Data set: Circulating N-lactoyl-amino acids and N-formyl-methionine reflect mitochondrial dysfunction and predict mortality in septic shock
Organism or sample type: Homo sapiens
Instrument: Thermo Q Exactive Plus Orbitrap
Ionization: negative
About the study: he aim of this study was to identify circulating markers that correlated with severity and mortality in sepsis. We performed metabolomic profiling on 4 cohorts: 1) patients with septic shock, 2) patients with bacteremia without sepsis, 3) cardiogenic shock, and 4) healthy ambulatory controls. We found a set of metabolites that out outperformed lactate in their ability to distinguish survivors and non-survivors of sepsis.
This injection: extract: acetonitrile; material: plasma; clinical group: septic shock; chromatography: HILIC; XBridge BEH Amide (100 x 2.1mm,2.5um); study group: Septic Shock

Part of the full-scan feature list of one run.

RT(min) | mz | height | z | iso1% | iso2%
4.55 | 181.037 | 5.0e6 | 1 | 7 | -
4.55 | 116.035 | 3.1e6 | 1 | 6 | -
4.55 | 130.051 | 1.8e6 | 1 | 5 | -
4.55 | 171.041 | 1.1e6 | - | - | -
4.57 | 148.044 | 1.1e7 | - | - | -
4.57 | 258.075 | 3.7e6 | 1 | 8 | 31
4.57 | 326.074 | 1.3e6 | - | - | -
4.57 | 365.120 | 1.3e6 | 1 | 14 | -
4.57 | 279.089 | 1.2e6 | 1 | 9 | -
4.59 | 119.035 | 1.9e7 | 1 | 4 | 1
4.59 | 144.030 | 1.6e7 | 1 | 6 | 1
4.59 | 126.020 | 1.0e7 | 1 | 5 | -
4.59 | 367.136 | 2.0e6 | 1 | 14 | 4
4.59 | 82.030 | 1.8e6 | 1 | 4 | -
4.63 | 129.019 | 4.8e6 | 1 | 5 | -
4.63 | 147.030 | 4.7e6 | 1 | 5 | 1
4.63 | 350.039 | 3.0e6 | 1 | 13 | 8
4.63 | 151.007 | 2.5e6 | 1 | 4 | 5
4.63 | 454.050 | 2.0e6 | 1 | 19 | 7
4.65 | 394.029 | 4.2e6 | 1 | 15 | 9
4.65 | 239.025 | 1.9e6 | 1 | 9 | 5
4.67 | 176.093 | 1.2e6 | 1 | 7 | -
4.69 | 336.658 | 1.7e6 | 2 | 37 | -
4.71 | 277.074 | 2.6e6 | - | - | -
4.71 | 215.033 | 2.4e6 | 1 | 7 | 34
4.73 | 256.060 | 1.5e6 | 1 | 9 | 31
4.77 | 182.032 | 6.4e7 | 1 | 6 | 1
4.77 | 180.067 | 2.5e7 | 1 | 11 | 1
4.77 | 222.135 | 1.5e6 | 1 | 11 | -
4.77 | 183.029 | 1.2e6 | 1 | 5 | -
4.77 | 367.105 | 1.1e6 | 1 | 15 | -
4.79 | 139.026 | 8.8e6 | 1 | 4 | 1
4.79 | 165.005 | 7.8e6 | 1 | 5 | 1
4.79 | 96.021 | 1.9e6 | 1 | 3 | -
4.79 | 217.083 | 1.2e6 | 1 | 9 | -
4.81 | 329.088 | 1.7e6 | 1 | 15 | 3
4.85 | 116.072 | 3.3e7 | 1 | 6 | -
4.85 | 326.089 | 2.8e7 | 1 | 15 | 2
4.85 | 199.969 | 1.0e7 | 1 | 3 | 9
4.85 | 653.184 | 3.6e6 | 1 | 34 | -
4.87 | 451.103 | 5.1e6 | 1 | 18 | 3
4.89 | 128.035 | 4.2e7 | 1 | 5 | 1
4.89 | 146.046 | 1.1e7 | 1 | 5 | -
4.91 | 124.007 | 7.0e7 | 1 | 0 | 4
4.91 | 249.022 | 4.0e6 | 1 | 4 | 9
4.91 | 79.957 | 1.5e6 | - | - | -
4.91 | 125.011 | 1.5e6 | - | - | -
4.93 | 89.025 | 9.2e6 | - | - | -
4.93 | 185.057 | 1.1e6 | 1 | 7 | -
4.95 | 105.019 | 4.8e6 | - | - | -
4.95 | 271.004 | 2.4e6 | 1 | 4 | 9
5.01 | 105.019 | 1.1e7 | 1 | 3 | 1
5.01 | 128.072 | 3.7e6 | 1 | 6 | -
5.01 | 193.018 | 1.1e6 | 1 | 6 | -
5.02 | 180.034 | 1.8e7 | 1 | 6 | -
5.02 | 366.117 | 3.0e6 | 1 | 5 | -
5.02 | 360.097 | 2.6e6 | 1 | 10 | -
5.02 | 343.067 | 2.3e6 | 1 | 15 | -
5.02 | 117.019 | 1.6e6 | - | - | -
5.02 | 245.043 | 1.4e6 | 1 | 7 | 27
5.02 | 169.062 | 1.1e6 | 1 | 8 | -
5.04 | 114.056 | 4.3e7 | 1 | 5 | -
5.04 | 362.113 | 1.1e7 | 1 | 12 | 4
5.04 | 306.087 | 9.4e6 | 1 | 8 | 6
5.04 | 141.017 | 8.0e6 | - | - | -
5.04 | 87.009 | 4.1e6 | - | - | -
5.04 | 187.072 | 2.9e6 | - | - | -
5.04 | 132.067 | 2.8e6 | - | - | -
5.04 | 310.115 | 2.1e6 | 1 | 12 | -
5.04 | 287.052 | 2.1e6 | 1 | 12 | -
5.04 | 280.086 | 2.0e6 | 1 | 10 | 7
5.04 | 196.059 | 1.3e6 | - | - | -
5.04 | 103.004 | 1.2e6 | - | - | -
5.06 | 92.035 | 2.0e7 | - | - | -
5.06 | 160.025 | 7.6e6 | 1 | 7 | -
5.06 | 175.073 | 6.1e6 | 1 | 7 | -
5.06 | 296.135 | 5.7e6 | 1 | 14 | -
5.06 | 300.140 | 2.4e6 | - | - | -
5.06 | 184.098 | 2.1e6 | 1 | 13 | -
5.06 | 294.120 | 2.0e6 | 1 | 16 | -
5.06 | 244.067 | 1.7e6 | - | - | -
5.08 | 181.072 | 4.5e8 | 1 | 7 | 1
5.08 | 217.049 | 1.7e8 | 1 | 7 | 32
5.08 | 119.035 | 2.8e7 | 1 | 6 | 1
5.08 | 241.093 | 8.8e6 | 1 | 9 | 2
5.08 | 71.014 | 7.2e6 | - | - | -
5.08 | 402.706 | 6.8e6 | 2 | 48 | -
5.08 | 163.061 | 6.7e6 | 1 | 6 | -
5.08 | 311.666 | 6.2e6 | 2 | 35 | -
5.08 | 177.041 | 4.3e6 | 1 | 6 | -
5.08 | 493.745 | 3.6e6 | 2 | 57 | -
5.08 | 404.708 | 3.1e6 | 2 | 34 | -
5.08 | 371.137 | 3.0e6 | 1 | 13 | 6
5.08 | 495.747 | 2.4e6 | 2 | 39 | -
5.08 | 492.737 | 2.2e6 | 2 | 47 | -
5.08 | 401.698 | 2.2e6 | 2 | 42 | -
5.08 | 163.025 | 2.1e6 | 1 | 7 | -
5.08 | 624.339 | 2.0e6 | 1 | 36 | -
5.08 | 259.013 | 1.4e6 | - | - | -
5.08 | 224.078 | 1.4e6 | - | - | -
